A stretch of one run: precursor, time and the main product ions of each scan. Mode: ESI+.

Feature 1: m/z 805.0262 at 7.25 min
104.1106 (34%)
105.1146 (4%)
184.0746 (9%)
482.3169 (3%)
487.2760 (3%)
506.3560 (4%)
524.3665 (100%)
525.3724 (27%)
526.3802 (6%)
546.3509 (55%)
547.3539 (12%)
805.0284 (3%)

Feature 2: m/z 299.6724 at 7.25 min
86.1012 (8%)
104.1105 (32%)
112.9924 (7%)
125.0023 (6%)
131.0042 (10%)
136.9314 (7%)
149.0171 (20%)
162.9488 (11%)
172.9507 (20%)
184.0732 (100%)
190.9633 (25%)
198.9800 (7%)
210.9678 (11%)
216.9789 (10%)
228.9773 (43%)
240.0966 (14%)
246.9905 (16%)
258.0335 (11%)

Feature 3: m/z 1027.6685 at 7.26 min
104.1101 (13%)
184.0751 (10%)
341.2982 (6%)
482.3145 (5%)
487.2775 (9%)
496.3297 (3%)
504.3018 (22%)
505.2994 (3%)
506.3565 (3%)
524.3085 (4%)
524.3658 (94%)
525.3754 (15%)
546.3486 (100%)
547.3512 (34%)
548.2896 (25%)
548.3633 (6%)

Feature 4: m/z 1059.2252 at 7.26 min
105.1161 (4%)
482.3183 (4%)
524.3638 (100%)
525.3712 (22%)
526.3079 (5%)
526.3734 (6%)
527.3111 (5%)
546.3494 (53%)
547.3495 (16%)
548.2842 (7%)
549.2921 (5%)
550.3837 (4%)
1047.7469 (5%)

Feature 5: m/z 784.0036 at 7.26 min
104.1127 (11%)
184.0721 (53%)
185.0767 (8%)
341.3002 (9%)
482.3241 (9%)
506.3553 (3%)
518.3224 (3%)
522.3499 (3%)
524.3644 (100%)
525.3715 (36%)
526.3681 (6%)
546.3461 (19%)
547.3497 (4%)

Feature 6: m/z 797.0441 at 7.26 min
104.1099 (29%)
184.0708 (9%)
487.2694 (7%)
504.2946 (4%)
505.3093 (4%)
524.2516 (4%)
524.3138 (6%)
524.3685 (100%)
525.3696 (28%)
546.3469 (48%)
547.3486 (22%)
548.3316 (3%)

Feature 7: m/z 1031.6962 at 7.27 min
104.1111 (8%)
184.0744 (6%)
341.3057 (3%)
367.3165 (14%)
368.3200 (4%)
482.3223 (3%)
490.3254 (8%)
504.3033 (8%)
508.3355 (49%)
509.3384 (13%)
524.3665 (100%)
525.3697 (34%)
526.3135 (5%)
526.3703 (8%)
546.3472 (29%)
547.3516 (15%)
548.2919 (11%)
549.2966 (5%)

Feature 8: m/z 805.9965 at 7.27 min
104.1112 (29%)
106.0533 (3%)
184.0719 (24%)
341.2974 (14%)
482.3279 (5%)
483.3225 (4%)
487.2813 (6%)
506.3526 (3%)
522.3516 (3%)
524.2866 (3%)
524.3674 (100%)
525.3685 (25%)
526.3039 (7%)
526.3767 (5%)
546.3499 (43%)
547.3491 (13%)

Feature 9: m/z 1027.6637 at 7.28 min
104.1112 (20%)
106.0534 (5%)
184.0737 (12%)
341.3063 (11%)
482.3212 (7%)
504.2999 (20%)
505.2986 (7%)
506.3090 (4%)
506.3553 (4%)
508.3332 (7%)
524.3677 (100%)
525.3698 (25%)
526.3169 (8%)
546.3475 (89%)
547.3536 (17%)
548.2944 (25%)
548.3578 (5%)
549.2954 (10%)

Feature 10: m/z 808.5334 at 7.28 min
104.1111 (20%)
106.0615 (4%)
155.0120 (3%)
184.0742 (33%)
341.3051 (20%)
421.2711 (4%)
487.2693 (6%)
506.3578 (4%)
508.3035 (7%)
524.3674 (100%)
525.3707 (35%)
526.3134 (15%)
526.3773 (7%)
527.3116 (4%)
546.3543 (63%)
547.3560 (15%)
548.2885 (6%)
806.5690 (7%)

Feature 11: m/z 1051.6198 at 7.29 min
104.1111 (4%)
106.0536 (4%)
184.0749 (3%)
341.3035 (27%)
342.3031 (5%)
421.2685 (9%)
508.3017 (12%)
509.3054 (3%)
524.3682 (100%)
525.3716 (32%)
526.3102 (53%)
526.3713 (4%)
527.3154 (12%)
546.3491 (6%)

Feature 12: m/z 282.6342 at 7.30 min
88.0422 (10%)
104.1115 (31%)
112.9946 (18%)
118.9239 (14%)
125.0005 (8%)
131.0055 (18%)
136.9335 (52%)
149.0150 (9%)
154.9438 (33%)
172.9524 (39%)
184.0739 (85%)
190.9632 (100%)
192.9576 (16%)
198.9661 (9%)
210.9679 (13%)
216.9807 (24%)
228.9781 (51%)
246.9878 (35%)

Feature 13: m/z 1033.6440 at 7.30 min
104.1110 (7%)
184.0757 (6%)
341.3027 (17%)
367.3170 (24%)
482.3268 (6%)
490.3276 (14%)
491.3256 (8%)
504.3007 (29%)
505.3104 (5%)
508.3380 (91%)
509.3396 (26%)
510.3441 (9%)
524.3672 (100%)
525.3711 (30%)
526.3112 (11%)
546.3560 (19%)
547.3574 (7%)
548.2936 (26%)

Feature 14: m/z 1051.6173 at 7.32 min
106.0539 (7%)
184.0735 (4%)
260.0524 (3%)
341.3022 (40%)
342.3080 (10%)
354.2946 (3%)
421.2716 (16%)
506.3561 (3%)
508.2992 (19%)
509.3036 (5%)
524.3676 (100%)
525.3719 (29%)
526.3117 (83%)
526.3749 (4%)
527.3155 (21%)
528.3180 (3%)
546.3505 (5%)

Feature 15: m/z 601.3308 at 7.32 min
98.9872 (6%)
104.1116 (8%)
155.0128 (13%)
173.0231 (3%)
184.0737 (100%)
185.0785 (7%)
261.0384 (4%)
262.0518 (5%)
341.3036 (58%)
342.3063 (18%)
477.2277 (4%)
534.2507 (4%)

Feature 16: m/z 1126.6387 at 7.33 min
104.1130 (14%)
106.0522 (27%)
184.0756 (9%)
341.3024 (53%)
354.2953 (8%)
421.2734 (13%)
422.2979 (7%)
508.3038 (30%)
509.3037 (16%)
524.3719 (52%)
525.3679 (25%)
526.2645 (9%)
526.3109 (100%)
527.3145 (36%)
546.3475 (9%)
572.3695 (14%)
573.3735 (9%)
600.3995 (16%)

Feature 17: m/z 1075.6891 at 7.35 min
104.1109 (6%)
184.0735 (7%)
524.3691 (16%)
525.3708 (4%)
546.3528 (13%)
547.3571 (6%)
548.2939 (35%)
549.3004 (8%)
550.3837 (100%)
551.3868 (32%)
552.3898 (6%)
572.3627 (5%)
1073.7471 (5%)

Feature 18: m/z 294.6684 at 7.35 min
86.0979 (8%)
104.1096 (24%)
112.9952 (13%)
125.0004 (7%)
131.0097 (8%)
136.9326 (14%)
154.9412 (15%)
163.0132 (8%)
172.9520 (10%)
184.0749 (100%)
190.9621 (50%)
192.9544 (11%)
198.9720 (9%)
216.9771 (34%)
228.9786 (20%)
230.9910 (10%)
246.9855 (12%)
258.0456 (7%)

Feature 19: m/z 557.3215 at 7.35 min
104.1108 (100%)
184.0748 (88%)
298.0118 (6%)
341.2944 (7%)
367.3163 (7%)
477.2280 (75%)
478.2231 (19%)
487.2813 (15%)
495.2349 (43%)
503.2533 (8%)
506.3678 (11%)
513.2856 (11%)
521.2573 (6%)
534.2480 (41%)
546.3661 (6%)
550.3854 (77%)
551.3909 (24%)
552.3837 (6%)

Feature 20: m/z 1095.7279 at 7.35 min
104.1113 (25%)
184.0776 (6%)
341.3051 (5%)
487.2666 (4%)
513.2889 (5%)
524.3833 (6%)
546.3502 (33%)
547.3530 (10%)
548.2945 (5%)
550.3840 (43%)
551.3804 (6%)
570.2796 (12%)
571.2800 (7%)
572.2880 (6%)
572.3645 (100%)
573.3693 (27%)
574.3762 (4%)
1095.7405 (17%)

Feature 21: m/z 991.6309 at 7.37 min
104.1102 (5%)
106.0539 (4%)
312.3267 (5%)
341.3020 (12%)
342.3120 (4%)
421.2699 (6%)
448.3222 (5%)
464.3128 (4%)
466.3271 (100%)
467.3296 (30%)
468.3372 (7%)
508.3106 (4%)
524.3691 (48%)
525.3744 (13%)
526.3141 (15%)
527.3188 (5%)
546.3526 (6%)
572.3629 (4%)

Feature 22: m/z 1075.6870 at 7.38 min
104.1115 (7%)
184.0709 (7%)
341.3070 (6%)
524.3674 (11%)
525.3706 (6%)
526.3146 (5%)
546.3508 (25%)
547.3560 (9%)
548.2939 (74%)
549.2999 (17%)
550.3861 (100%)
551.3894 (27%)
552.3881 (6%)
572.3677 (5%)
1073.7668 (5%)

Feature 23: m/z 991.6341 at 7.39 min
104.1133 (5%)
155.0096 (4%)
184.0701 (9%)
312.3282 (4%)
341.3000 (16%)
421.2716 (10%)
448.3271 (4%)
466.3286 (100%)
467.3314 (31%)
468.3370 (8%)
482.3088 (4%)
508.3069 (8%)
524.3701 (50%)
525.3782 (8%)
526.3107 (18%)
528.3236 (5%)
546.3517 (12%)
547.3457 (5%)

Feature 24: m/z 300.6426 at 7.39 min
102.9320 (5%)
104.1100 (16%)
112.9966 (7%)
136.9307 (18%)
145.1067 (5%)
149.0166 (7%)
154.9444 (20%)
172.9514 (27%)
184.0747 (28%)
190.9646 (100%)
192.9580 (7%)
210.9684 (31%)
216.9769 (13%)
228.9809 (60%)
229.9746 (13%)
246.9874 (37%)
247.9841 (9%)
286.0058 (6%)

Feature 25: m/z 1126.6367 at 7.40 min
104.1086 (5%)
106.0555 (18%)
184.0687 (6%)
260.0494 (10%)
341.3043 (53%)
342.3070 (16%)
421.2746 (14%)
504.3119 (4%)
508.3065 (6%)
509.3109 (9%)
510.2838 (5%)
524.3703 (24%)
525.3754 (12%)
526.3118 (100%)
527.3142 (36%)
546.3591 (6%)
548.3001 (9%)
600.4018 (7%)

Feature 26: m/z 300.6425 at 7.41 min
88.0448 (17%)
96.0972 (9%)
97.0717 (7%)
104.1142 (10%)
112.9952 (13%)
125.0023 (10%)
136.9320 (39%)
154.9442 (38%)
172.9521 (37%)
184.0740 (24%)
190.9644 (100%)
192.9624 (13%)
208.9734 (9%)
210.9666 (12%)
216.9774 (15%)
228.9772 (60%)
246.9895 (28%)
298.3560 (7%)

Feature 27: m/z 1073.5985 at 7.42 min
104.1111 (19%)
184.0753 (8%)
341.3047 (10%)
342.3072 (4%)
367.3150 (5%)
461.2596 (6%)
504.3229 (3%)
508.2986 (3%)
524.3685 (14%)
525.3596 (4%)
546.3495 (60%)
547.3518 (16%)
548.2952 (100%)
548.3666 (5%)
549.3026 (31%)
550.3132 (10%)
550.3831 (44%)
551.3868 (17%)

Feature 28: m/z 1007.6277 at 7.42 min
104.1118 (6%)
150.0114 (4%)
184.0735 (7%)
216.0597 (4%)
341.3017 (43%)
342.3071 (11%)
464.3088 (18%)
465.3078 (5%)
482.3234 (100%)
483.3290 (18%)
508.3002 (5%)
524.3651 (31%)
525.3708 (8%)
526.3256 (8%)
546.3462 (4%)
548.2882 (8%)
549.2981 (3%)
572.3712 (7%)

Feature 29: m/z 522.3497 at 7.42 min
104.1110 (19%)
125.0033 (4%)
184.0742 (100%)
185.0778 (4%)
341.3034 (18%)

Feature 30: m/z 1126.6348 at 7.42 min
104.1108 (11%)
106.0559 (12%)
341.3056 (55%)
342.3136 (8%)
354.3026 (8%)
421.2688 (17%)
508.3031 (23%)
509.2998 (13%)
524.3619 (49%)
525.3752 (7%)
526.2587 (11%)
526.3085 (100%)
527.3135 (27%)
528.3137 (7%)
547.3465 (8%)
548.2914 (6%)
550.3856 (6%)
572.3607 (9%)

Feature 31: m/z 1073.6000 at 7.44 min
104.1101 (6%)
106.0528 (5%)
185.0813 (5%)
207.9987 (5%)
341.2992 (9%)
342.3165 (6%)
367.3166 (6%)
524.3726 (16%)
525.3737 (9%)
526.3012 (7%)
546.3514 (58%)
547.3611 (18%)
548.2940 (100%)
549.2947 (21%)
550.2950 (5%)
550.3845 (41%)
551.4033 (8%)
570.2615 (4%)

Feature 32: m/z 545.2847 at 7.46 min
104.1108 (66%)
105.1160 (4%)
146.9834 (15%)
184.0744 (15%)
207.9999 (24%)
341.3028 (39%)
342.3050 (8%)
443.2488 (16%)
461.2626 (56%)
462.2655 (4%)
477.2326 (10%)
487.2769 (100%)
488.2808 (23%)
489.2907 (4%)
495.2335 (4%)
524.3578 (6%)
534.2508 (7%)

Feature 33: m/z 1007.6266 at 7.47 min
104.0633 (7%)
147.9863 (5%)
150.0103 (5%)
216.0691 (5%)
341.3056 (34%)
355.3187 (7%)
421.2666 (12%)
464.3081 (14%)
465.2948 (8%)
480.3086 (7%)
482.3227 (100%)
483.3291 (23%)
484.2967 (7%)
493.5535 (5%)
524.3655 (31%)
525.3587 (12%)
526.3737 (11%)
546.3528 (11%)

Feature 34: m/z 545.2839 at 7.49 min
104.1118 (51%)
146.9841 (7%)
184.0729 (12%)
207.9989 (24%)
341.3023 (21%)
342.3093 (6%)
443.2534 (16%)
461.2626 (56%)
477.2257 (9%)
487.2777 (100%)
488.2818 (22%)
495.2332 (7%)
524.3667 (10%)
525.3790 (4%)
530.2928 (4%)
534.2484 (8%)

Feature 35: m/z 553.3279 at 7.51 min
98.9869 (6%)
104.1121 (29%)
125.0031 (5%)
155.0116 (4%)
163.1532 (4%)
173.0235 (11%)
184.0754 (100%)
185.0768 (10%)
186.0810 (5%)
190.9633 (4%)
367.3162 (25%)
368.3187 (7%)
393.3343 (4%)
433.3337 (3%)
513.2928 (4%)
532.3765 (3%)
550.3765 (5%)
551.3897 (5%)

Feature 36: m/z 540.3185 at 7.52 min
81.0751 (6%)
95.0911 (5%)
102.0591 (7%)
104.1139 (12%)
106.0521 (4%)
143.0168 (4%)
145.0873 (4%)
155.0079 (6%)
184.0745 (100%)
185.0835 (5%)
186.0846 (4%)
289.0374 (4%)
311.2566 (4%)
339.2171 (6%)
355.3118 (13%)
356.3192 (7%)
459.2333 (4%)
485.1439 (4%)

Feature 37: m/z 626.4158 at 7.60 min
87.0995 (6%)
104.1114 (18%)
106.1178 (12%)
124.9998 (7%)
184.0752 (100%)
185.9391 (7%)
203.0535 (9%)
214.1441 (9%)
228.9819 (10%)
265.0025 (16%)
283.0197 (13%)
341.3008 (40%)
443.2580 (14%)
444.2456 (8%)
478.9795 (7%)
623.0292 (13%)
623.3105 (13%)
624.3043 (12%)

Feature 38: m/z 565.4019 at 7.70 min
86.1049 (4%)
104.1104 (14%)
184.0757 (100%)
185.0786 (16%)
190.9633 (17%)
197.0730 (4%)
228.9797 (13%)
229.9735 (5%)
246.9901 (5%)
259.1101 (4%)
269.1378 (6%)
285.9923 (4%)
342.3099 (4%)
459.2176 (6%)
477.2238 (23%)
495.2425 (12%)
496.2422 (6%)
534.2428 (6%)

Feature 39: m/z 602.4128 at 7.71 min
86.0997 (4%)
104.1115 (29%)
105.1155 (3%)
109.1052 (9%)
125.0054 (5%)
155.0144 (5%)
173.0232 (4%)
184.0745 (100%)
185.0773 (3%)
341.3006 (40%)
342.3059 (7%)
477.2208 (6%)
513.3017 (3%)
602.4207 (9%)

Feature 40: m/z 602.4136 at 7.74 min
86.1033 (6%)
98.9898 (4%)
104.1103 (23%)
125.0043 (4%)
155.0056 (4%)
183.1460 (5%)
184.0748 (100%)
185.0739 (3%)
267.2674 (5%)
341.3038 (33%)
342.3062 (4%)
419.3457 (7%)
477.2277 (4%)
513.2873 (4%)
602.4108 (5%)

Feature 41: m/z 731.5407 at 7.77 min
184.0743 (49%)
201.1160 (3%)
337.1927 (4%)
375.2018 (4%)
376.3188 (15%)
377.2624 (100%)
378.2649 (22%)
379.2679 (7%)
401.2622 (5%)
425.2147 (9%)

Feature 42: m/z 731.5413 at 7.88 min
184.0728 (13%)
377.2635 (100%)
378.2685 (23%)
379.2720 (4%)

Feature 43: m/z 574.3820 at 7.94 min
86.1039 (10%)
95.0902 (6%)
98.9874 (5%)
104.1103 (79%)
105.1136 (5%)
146.9825 (33%)
165.0027 (5%)
180.1458 (5%)
184.0730 (49%)
208.0002 (5%)
209.0900 (4%)
313.2660 (4%)
369.3315 (34%)
370.3283 (5%)
495.2295 (4%)
515.3094 (100%)
516.3163 (31%)
574.3777 (21%)

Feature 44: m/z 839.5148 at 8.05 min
104.1123 (5%)
169.0305 (12%)
184.0762 (9%)
191.0215 (6%)
208.0101 (5%)
261.9529 (6%)
323.1823 (5%)
337.2758 (13%)
431.2508 (100%)
432.2499 (28%)
433.2513 (14%)
437.2036 (5%)
458.2611 (4%)
509.2575 (5%)
555.2271 (5%)
555.2939 (5%)
655.5728 (8%)
792.3002 (5%)

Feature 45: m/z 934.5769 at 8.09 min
104.1128 (6%)
106.0520 (12%)
173.0251 (8%)
184.0776 (7%)
260.0571 (9%)
341.3024 (100%)
342.3062 (17%)
354.2906 (7%)
421.2673 (21%)
422.2662 (6%)
494.3596 (6%)
508.2926 (16%)
524.3635 (14%)
526.2979 (32%)
527.3149 (7%)
559.2492 (6%)
666.4109 (6%)
932.5175 (5%)

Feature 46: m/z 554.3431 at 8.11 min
113.1283 (5%)
123.0704 (5%)
148.0515 (6%)
155.0126 (13%)
165.0601 (5%)
184.0740 (100%)
185.0759 (18%)
193.0848 (5%)
198.9754 (5%)
239.0944 (4%)
260.0516 (7%)
261.0076 (5%)
295.2255 (4%)
367.3165 (8%)
369.3315 (36%)
370.3363 (13%)
398.8990 (5%)
534.3889 (5%)

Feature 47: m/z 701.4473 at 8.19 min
184.0738 (41%)
373.2073 (100%)
374.2116 (20%)
375.2081 (3%)

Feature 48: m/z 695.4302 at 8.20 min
363.2947 (26%)
364.2953 (10%)
365.2808 (3%)
367.1998 (100%)
368.2004 (20%)
369.1779 (7%)
369.2094 (5%)
385.1953 (4%)

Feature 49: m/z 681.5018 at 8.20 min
351.2303 (10%)
353.2662 (100%)
354.2695 (17%)

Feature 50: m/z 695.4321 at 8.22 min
184.0729 (3%)
185.0757 (3%)
186.0910 (3%)
354.2742 (4%)
363.2401 (6%)
363.2849 (74%)
364.2890 (23%)
365.1959 (5%)
365.2912 (6%)
367.1916 (100%)
368.1980 (23%)
369.2261 (8%)
369.7829 (4%)
373.2034 (4%)
385.2154 (3%)

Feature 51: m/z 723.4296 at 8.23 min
133.0881 (3%)
184.0741 (11%)
185.0660 (3%)
367.1980 (5%)
373.2081 (100%)
374.2120 (23%)
391.2794 (5%)
393.2610 (6%)
395.3105 (5%)
542.4907 (5%)
666.4861 (4%)
723.4214 (4%)

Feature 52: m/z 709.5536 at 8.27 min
184.0729 (13%)
349.2054 (4%)
350.2121 (3%)
351.2244 (8%)
353.2649 (100%)
354.2662 (18%)
377.2679 (6%)
379.2287 (3%)
379.2790 (94%)
380.2806 (27%)
381.2869 (3%)

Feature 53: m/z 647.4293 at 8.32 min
102.0959 (4%)
113.0574 (4%)
133.0872 (4%)
179.0708 (4%)
180.1479 (4%)
185.0448 (5%)
211.0961 (4%)
247.2499 (6%)
305.2533 (4%)
319.1263 (5%)
319.2318 (5%)
321.2522 (4%)
343.1940 (100%)
344.2013 (22%)
349.2055 (9%)
361.2021 (49%)
362.2068 (11%)
385.2228 (4%)

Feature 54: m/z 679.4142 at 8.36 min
325.2117 (100%)
326.2159 (15%)
349.2146 (6%)
373.2138 (4%)
379.2827 (6%)
679.4203 (13%)

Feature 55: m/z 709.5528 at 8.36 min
184.0768 (8%)
349.2090 (30%)
350.2111 (26%)
351.2276 (4%)
351.2850 (7%)
353.2626 (32%)
354.2665 (7%)
355.2693 (3%)
379.2800 (100%)
380.2817 (24%)
381.2787 (3%)

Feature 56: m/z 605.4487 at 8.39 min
104.1117 (3%)
184.0733 (19%)
325.2098 (100%)
326.2126 (19%)
327.2048 (4%)
421.3761 (4%)
515.2783 (3%)

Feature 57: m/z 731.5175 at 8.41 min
184.0741 (59%)
185.0758 (3%)
373.2141 (6%)
375.2252 (58%)
376.2292 (19%)
377.2267 (3%)
377.2661 (4%)
379.2794 (100%)
380.2765 (5%)
453.2364 (4%)

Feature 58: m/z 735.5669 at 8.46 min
184.0731 (100%)
185.0801 (16%)
376.2305 (4%)
379.2797 (48%)
380.2841 (10%)
383.1745 (3%)
417.1955 (4%)
453.2302 (9%)

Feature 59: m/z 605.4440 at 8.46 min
99.0505 (5%)
99.0846 (4%)
137.1378 (4%)
170.0863 (4%)
184.0744 (16%)
194.0832 (4%)
207.9972 (4%)
211.0092 (4%)
214.1300 (5%)
219.0598 (4%)
325.2091 (100%)
326.2113 (18%)
343.1967 (4%)
347.3279 (5%)
421.3691 (14%)
422.3684 (10%)
459.2481 (4%)
515.3060 (7%)

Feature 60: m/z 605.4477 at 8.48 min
123.0987 (6%)
135.1225 (7%)
155.0128 (10%)
173.0329 (7%)
175.0353 (7%)
184.0775 (21%)
267.2914 (7%)
325.1647 (10%)
325.2087 (100%)
326.2125 (25%)
327.2139 (8%)
361.2169 (6%)
396.3574 (8%)
421.3695 (6%)
421.4141 (8%)
515.3213 (10%)
516.2934 (6%)
602.3357 (6%)

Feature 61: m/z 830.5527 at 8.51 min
89.0634 (4%)
133.0888 (7%)
146.9845 (19%)
169.0272 (4%)
184.0745 (100%)
191.1292 (4%)
208.0004 (6%)
475.2720 (8%)
479.2444 (7%)
497.2573 (10%)
645.4938 (10%)
646.4827 (6%)
647.4985 (16%)
649.5152 (6%)
769.4896 (6%)
771.4905 (10%)
772.4975 (6%)
828.5534 (15%)

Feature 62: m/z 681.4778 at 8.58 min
351.2248 (84%)
352.2274 (19%)
373.2098 (16%)
375.2251 (100%)
376.2292 (25%)

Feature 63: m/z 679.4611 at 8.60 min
339.2895 (4%)
351.2263 (100%)
352.2272 (16%)
373.1881 (4%)
373.2192 (6%)
374.2171 (4%)
375.2280 (41%)
376.2261 (5%)

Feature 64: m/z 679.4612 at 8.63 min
167.0910 (5%)
207.1023 (5%)
253.1000 (6%)
265.0803 (6%)
267.0872 (8%)
269.0829 (8%)
308.1786 (5%)
337.2711 (5%)
338.2741 (8%)
339.2826 (21%)
349.2040 (6%)
351.2283 (100%)
352.2285 (7%)
353.1650 (6%)
364.2768 (6%)
367.2824 (8%)
375.2213 (13%)
498.2524 (5%)

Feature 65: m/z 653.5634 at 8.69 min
214.1343 (4%)
337.2690 (96%)
338.2693 (22%)
339.2857 (100%)
340.2867 (19%)
349.2101 (8%)
351.2247 (29%)
363.2215 (4%)

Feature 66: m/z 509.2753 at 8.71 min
99.0478 (5%)
123.0474 (4%)
156.9666 (4%)
163.0741 (4%)
193.0859 (5%)
195.0971 (4%)
230.2382 (5%)
237.1192 (5%)
238.1106 (5%)
256.2587 (4%)
256.2790 (4%)
283.3154 (5%)
303.3075 (5%)
363.1803 (5%)
453.1447 (5%)
453.2074 (15%)
507.3582 (4%)
509.2766 (100%)

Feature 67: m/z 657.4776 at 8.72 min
123.0438 (7%)
133.0895 (6%)
181.0663 (4%)
181.0867 (7%)
184.0738 (7%)
197.0806 (4%)
222.1616 (4%)
313.2076 (4%)
325.2098 (4%)
337.2725 (5%)
338.2798 (7%)
339.1459 (5%)
339.2834 (100%)
340.2872 (54%)
349.2083 (9%)
351.2286 (66%)
352.2315 (19%)
439.2557 (4%)

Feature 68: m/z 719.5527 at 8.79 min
107.0194 (4%)
133.0892 (8%)
135.1139 (5%)
177.1155 (8%)
184.0746 (100%)
185.0784 (12%)
191.1257 (6%)
195.1193 (5%)
210.1585 (4%)
237.2302 (4%)
307.2518 (6%)
363.2820 (4%)
365.3037 (15%)
377.2395 (61%)
378.2460 (17%)
379.2413 (6%)
425.2824 (5%)
575.5185 (13%)

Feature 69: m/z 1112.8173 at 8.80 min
184.0761 (15%)
706.5654 (4%)
776.5173 (5%)
778.5424 (6%)
780.5476 (100%)
781.5536 (63%)
782.4905 (9%)
782.5770 (25%)
784.5713 (7%)
785.5969 (9%)

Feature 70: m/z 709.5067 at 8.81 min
133.0865 (5%)
184.0777 (56%)
185.0791 (10%)
199.0925 (5%)
209.0766 (8%)
235.1259 (6%)
253.0983 (5%)
351.2150 (6%)
363.2818 (10%)
364.2867 (5%)
365.3015 (100%)
366.3030 (43%)
367.3095 (8%)
368.2990 (6%)
375.2210 (6%)
377.2427 (59%)
378.2464 (10%)
397.1769 (8%)

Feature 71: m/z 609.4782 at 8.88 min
184.0744 (12%)
327.2255 (100%)
328.2275 (18%)

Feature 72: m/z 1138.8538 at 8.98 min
86.1026 (5%)
175.1119 (8%)
184.0764 (7%)
603.4120 (5%)
622.4323 (5%)
721.4612 (6%)
722.5128 (6%)
728.5557 (7%)
760.4948 (5%)
778.4885 (8%)
780.5497 (100%)
781.5525 (27%)
782.5561 (13%)
783.5624 (6%)

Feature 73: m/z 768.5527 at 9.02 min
89.0614 (12%)
146.9812 (14%)
147.1184 (7%)
157.0965 (7%)
161.1221 (8%)
164.0058 (11%)
174.1230 (7%)
184.0754 (100%)
185.0786 (9%)
191.1260 (12%)
339.2879 (10%)
341.3086 (20%)
407.3250 (7%)
625.5144 (14%)
626.5270 (17%)
627.5338 (25%)
628.5353 (8%)
766.5224 (7%)

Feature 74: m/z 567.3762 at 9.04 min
89.0637 (5%)
96.0937 (5%)
102.0942 (7%)
109.1074 (5%)
137.0613 (6%)
214.1899 (5%)
226.9519 (7%)
267.1321 (9%)
282.2746 (8%)
311.2957 (13%)
368.3505 (38%)
369.3530 (9%)
394.3418 (5%)
437.3125 (11%)
498.2621 (6%)
509.2857 (39%)
510.2799 (14%)
567.3830 (100%)

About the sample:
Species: Mus musculus
Instrument: maXis 4G
Sample: material: colon; extract: methanol-water (7:3); treatment: PLT bile acid gavage
Study: Bile acids gavage experiment
MassIVE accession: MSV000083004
